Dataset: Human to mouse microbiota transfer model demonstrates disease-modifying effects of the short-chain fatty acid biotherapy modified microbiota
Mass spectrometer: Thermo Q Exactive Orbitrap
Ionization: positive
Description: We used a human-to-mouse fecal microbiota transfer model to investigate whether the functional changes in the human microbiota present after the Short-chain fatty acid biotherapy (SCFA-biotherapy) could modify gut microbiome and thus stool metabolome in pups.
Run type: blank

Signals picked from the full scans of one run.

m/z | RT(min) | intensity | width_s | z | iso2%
170.129 | 13.81 | 8.3e4 | 8 | - | -
172.170 | 13.81 | 8.2e4 | 7 | - | -
176.092 | 13.83 | 9.3e4 | 11 | - | -
268.191 | 13.83 | 9.1e4 | 14 | - | -
216.124 | 13.83 | 9.0e4 | 9 | - | -
538.810 | 13.83 | 8.0e4 | 8 | - | -
242.223 | 13.84 | 1.4e5 | 41 | - | -
235.118 | 13.84 | 1.1e5 | 13 | - | -
130.080 | 13.84 | 9.4e4 | 8 | - | -
250.189 | 13.84 | 8.2e4 | 11 | - | -
138.106 | 13.86 | 1.7e5 | 47 | - | -
413.791 | 13.86 | 1.0e5 | 8 | - | -
212.139 | 13.87 | 1.6e5 | 9 | - | -
524.807 | 13.87 | 1.3e5 | 11 | - | -
444.855 | 13.87 | 1.1e5 | 7 | - | -
293.235 | 13.87 | 9.5e4 | 12 | - | -
224.092 | 13.87 | 9.1e4 | 8 | - | -
530.820 | 13.89 | 2.3e5 | 55 | - | -
212.068 | 13.89 | 1.9e5 | 19 | - | -
546.795 | 13.89 | 1.8e5 | 96 | - | -
340.204 | 13.89 | 1.5e5 | 8 | - | -
147.085 | 13.89 | 1.1e5 | 25 | - | -
227.199 | 13.89 | 1.0e5 | 4 | - | -
173.081 | 13.89 | 9.5e4 | 16 | - | -
131.129 | 13.89 | 9.0e4 | 10 | - | -
130.116 | 13.89 | 8.2e4 | 11 | - | -
121.973 | 13.89 | 7.6e4 | 28 | - | -
148.108 | 13.91 | 1.6e5 | 20 | - | -
161.103 | 13.91 | 1.5e5 | 6 | - | -
100.039 | 13.91 | 1.5e5 | 51 | - | -
396.868 | 13.91 | 1.1e5 | 11 | - | -
630.771 | 13.91 | 1.0e5 | 11 | - | -
155.982 | 13.91 | 8.8e4 | 9 | - | -
226.108 | 13.91 | 8.5e4 | 9 | - | -
171.102 | 13.91 | 8.4e4 | 17 | - | -
125.071 | 13.92 | 1.1e5 | 9 | - | -
134.081 | 13.94 | 1.5e5 | 97 | - | -
336.229 | 13.94 | 1.3e5 | 44 | - | -
215.114 | 13.94 | 8.9e4 | 9 | - | -
129.055 | 13.94 | 8.3e4 | 6 | - | -
189.172 | 13.94 | 8.3e4 | 26 | - | -
102.034 | 13.95 | 1.2e5 | 26 | - | -
122.547 | 13.95 | 1.1e5 | 13 | - | -
182.154 | 13.95 | 9.1e4 | 18 | - | -
302.565 | 13.97 | 1.5e5 | 21 | - | -
398.229 | 13.97 | 1.1e5 | 24 | - | -
293.180 | 13.97 | 1.1e5 | 7 | - | -
148.040 | 13.97 | 1.0e5 | 17 | - | -
564.832 | 13.97 | 9.2e4 | 8 | - | -
321.095 | 13.97 | 9.1e4 | 11 | - | -
291.164 | 13.97 | 8.6e4 | 13 | - | -
229.155 | 13.97 | 8.2e4 | 9 | - | -
440.830 | 13.98 | 1.9e5 | 77 | - | -
131.095 | 13.98 | 1.6e5 | 51 | - | -
209.140 | 13.98 | 1.0e5 | 12 | - | -
313.176 | 13.98 | 9.9e4 | 26 | - | -
326.281 | 13.98 | 9.3e4 | 8 | - | -
145.103 | 14.00 | 1.1e5 | 13 | - | -
86.097 | 14.00 | 9.9e4 | 18 | - | -
138.055 | 14.00 | 8.2e4 | 9 | - | -
332.870 | 14.02 | 1.1e5 | 9 | - | -
152.128 | 14.02 | 1.0e5 | 5 | - | -
229.166 | 14.02 | 8.8e4 | 9 | - | -
111.044 | 14.03 | 1.5e5 | 174 | - | -
210.137 | 14.03 | 1.4e5 | 18 | - | -
379.238 | 14.03 | 1.1e5 | 9 | - | -
171.121 | 14.03 | 9.4e4 | 6 | - | -
204.124 | 14.03 | 9.0e4 | 7 | - | -
442.902 | 14.03 | 8.2e4 | 7 | - | -
226.108 | 14.03 | 8.0e4 | 6 | - | -
340.180 | 14.05 | 2.0e5 | 8 | - | -
265.177 | 14.05 | 1.5e5 | 142 | - | -
240.144 | 14.05 | 1.3e5 | 49 | - | -
294.907 | 14.05 | 1.1e5 | 35 | - | -
373.259 | 14.05 | 1.1e5 | 18 | - | -
256.166 | 14.05 | 1.1e5 | 34 | - | -
215.176 | 14.05 | 8.0e4 | 33 | - | -
464.334 | 14.06 | 1.5e5 | 17 | - | -
113.090 | 14.06 | 1.4e5 | 63 | - | -
424.855 | 14.06 | 1.4e5 | 24 | - | -
342.266 | 14.06 | 1.3e5 | 55 | - | -
147.085 | 14.06 | 1.0e5 | 11 | - | -
121.966 | 14.06 | 9.4e4 | 10 | - | -
648.817 | 14.06 | 9.0e4 | 15 | - | -
201.132 | 14.06 | 8.6e4 | 10 | - | -
221.118 | 14.06 | 8.5e4 | 7 | - | -
130.958 | 14.06 | 7.5e4 | 9 | - | -
348.257 | 14.08 | 1.1e5 | 14 | - | -
434.190 | 14.08 | 1.0e5 | 14 | - | -
219.142 | 14.08 | 9.5e4 | 14 | - | -
652.760 | 14.08 | 9.2e4 | 9 | - | -
195.066 | 14.08 | 8.3e4 | 10 | - | -
255.113 | 14.10 | 1.7e5 | 168 | - | -
285.743 | 14.10 | 1.2e5 | 27 | - | -
294.219 | 14.10 | 1.2e5 | 26 | - | -
262.144 | 14.10 | 1.1e5 | 29 | - | -
147.984 | 14.10 | 8.4e4 | 11 | - | -
129.114 | 14.11 | 1.4e5 | 27 | - | -
120.066 | 14.11 | 1.4e5 | 78 | - | -
234.185 | 14.11 | 1.4e5 | 46 | - | -
233.140 | 14.11 | 1.4e5 | 32 | - | -
185.129 | 14.11 | 9.0e4 | 21 | - | -
454.847 | 14.11 | 8.3e4 | 6 | - | -
155.107 | 14.11 | 7.5e4 | 8 | - | -
164.092 | 14.13 | 1.8e5 | 111 | - | -
482.817 | 14.13 | 1.3e5 | 31 | - | -
242.187 | 14.13 | 9.4e4 | 11 | - | -
368.842 | 14.13 | 7.7e4 | 7 | - | -
334.866 | 14.14 | 1.9e5 | 54 | - | -
270.181 | 14.14 | 7.9e4 | 8 | - | -
259.113 | 14.16 | 9.5e4 | 11 | - | -
465.188 | 14.16 | 9.1e4 | 9 | - | -
166.108 | 14.17 | 1.4e5 | 48 | - | -
498.342 | 14.17 | 8.7e4 | 12 | - | -
414.851 | 14.19 | 1.4e5 | 86 | - | -
293.161 | 14.19 | 1.3e5 | 53 | - | -
228.087 | 14.19 | 1.1e5 | 8 | - | -
122.970 | 14.19 | 1.1e5 | 19 | - | -
398.230 | 14.19 | 1.0e5 | 11 | - | -
172.134 | 14.21 | 2.4e5 | 58 | - | -
630.769 | 14.21 | 1.5e5 | 11 | - | -
236.114 | 14.21 | 1.2e5 | 33 | - | -
360.182 | 14.22 | 1.2e5 | 21 | - | -
174.113 | 14.22 | 1.1e5 | 106 | - | -
670.752 | 14.22 | 8.3e4 | 7 | - | -
212.140 | 14.24 | 1.3e5 | 6 | - | -
131.129 | 14.24 | 1.2e5 | 28 | - | -
182.154 | 14.24 | 8.6e4 | 7 | - | -
168.088 | 14.24 | 8.3e4 | 10 | - | -
165.103 | 14.24 | 8.3e4 | 10 | - | -
291.164 | 14.24 | 8.0e4 | 10 | - | -
212.015 | 14.24 | 8.0e4 | 18 | - | -
314.208 | 14.24 | 7.6e4 | 21 | - | -
97.995 | 14.25 | 9.3e4 | 10 | - | -
145.115 | 14.25 | 8.0e4 | 9 | - | -
365.207 | 14.27 | 8.3e4 | 5 | - | -
224.092 | 14.27 | 7.6e4 | 10 | - | -
165.069 | 14.29 | 1.9e5 | 76 | - | -
453.278 | 14.29 | 1.4e5 | 23 | - | -
213.208 | 14.29 | 9.5e4 | 24 | - | -
250.190 | 14.29 | 9.3e4 | 14 | - | -
187.145 | 14.29 | 9.3e4 | 29 | - | -
172.170 | 14.29 | 9.1e4 | 11 | - | -
216.171 | 14.29 | 8.6e4 | 23 | - | -
145.085 | 14.29 | 8.5e4 | 8 | - | -
143.082 | 14.29 | 8.0e4 | 14 | - | -
112.083 | 14.29 | 7.6e4 | 9 | - | -
294.205 | 14.29 | 7.5e4 | 8 | - | -
340.192 | 14.30 | 1.9e5 | 23 | - | -
103.123 | 14.30 | 1.8e5 | 73 | - | -
340.317 | 14.30 | 1.6e5 | 14 | - | -
210.137 | 14.30 | 1.3e5 | 42 | - | -
396.867 | 14.30 | 1.2e5 | 11 | - | -
181.134 | 14.30 | 1.2e5 | 22 | - | -
317.173 | 14.30 | 9.2e4 | 17 | - | -
227.938 | 14.30 | 9.1e4 | 31 | - | -
215.114 | 14.30 | 8.8e4 | 9 | - | -
268.191 | 14.30 | 8.2e4 | 9 | - | -
129.103 | 14.30 | 7.5e4 | 17 | - | -
180.103 | 14.32 | 1.3e5 | 53 | - | -
682.521 | 14.32 | 1.1e5 | 11 | - | -
326.281 | 14.32 | 9.9e4 | 10 | - | -
114.066 | 14.32 | 9.3e4 | 30 | - | -
193.109 | 14.32 | 8.3e4 | 10 | - | -
359.234 | 14.32 | 8.1e4 | 13 | - | -
132.077 | 14.33 | 1.7e5 | 88 | - | -
277.731 | 14.33 | 1.5e5 | 34 | - | -
285.743 | 14.33 | 1.1e5 | 18 | - | -
254.125 | 14.33 | 1.1e5 | 16 | - | -
350.899 | 14.33 | 9.2e4 | 15 | - | -
122.547 | 14.33 | 9.1e4 | 9 | - | -
235.913 | 14.33 | 8.7e4 | 10 | - | -
113.335 | 14.33 | 7.6e4 | 11 | - | -
472.379 | 14.35 | 1.3e5 | 79 | - | -
173.081 | 14.35 | 1.1e5 | 6 | - | -
157.098 | 14.35 | 9.5e4 | 37 | - | -
293.910 | 14.37 | 1.1e5 | 78 | - | -
179.107 | 14.37 | 1.0e5 | 8 | - | -
145.134 | 14.37 | 8.9e4 | 14 | - | -
195.066 | 14.37 | 8.7e4 | 10 | - | -
277.167 | 14.37 | 7.7e4 | 10 | - | -
203.053 | 14.37 | 7.6e4 | 8 | - | -
240.133 | 14.38 | 9.9e4 | 9 | - | -
249.158 | 14.38 | 9.1e4 | 5 | - | -
244.935 | 14.38 | 9.1e4 | 59 | - | -
151.097 | 14.40 | 1.3e5 | 113 | - | -
398.229 | 14.40 | 1.2e5 | 10 | - | -
216.124 | 14.40 | 9.0e4 | 27 | - | -
418.848 | 14.40 | 8.8e4 | 8 | - | -
227.139 | 14.41 | 1.5e5 | 42 | - | -
316.189 | 14.41 | 1.3e5 | 42 | - | -
150.027 | 14.41 | 1.1e5 | 177 | - | -
228.233 | 14.41 | 8.3e4 | 23 | - | -
307.214 | 14.43 | 1.0e5 | 15 | - | -
211.119 | 14.43 | 9.3e4 | 5 | - | -
212.016 | 14.43 | 9.0e4 | 14 | - | -
286.892 | 14.43 | 7.6e4 | 13 | - | -
166.051 | 14.45 | 2.0e5 | 11 | - | -
252.916 | 14.45 | 1.9e5 | 73 | - | -
340.204 | 14.45 | 1.9e5 | 11 | - | -
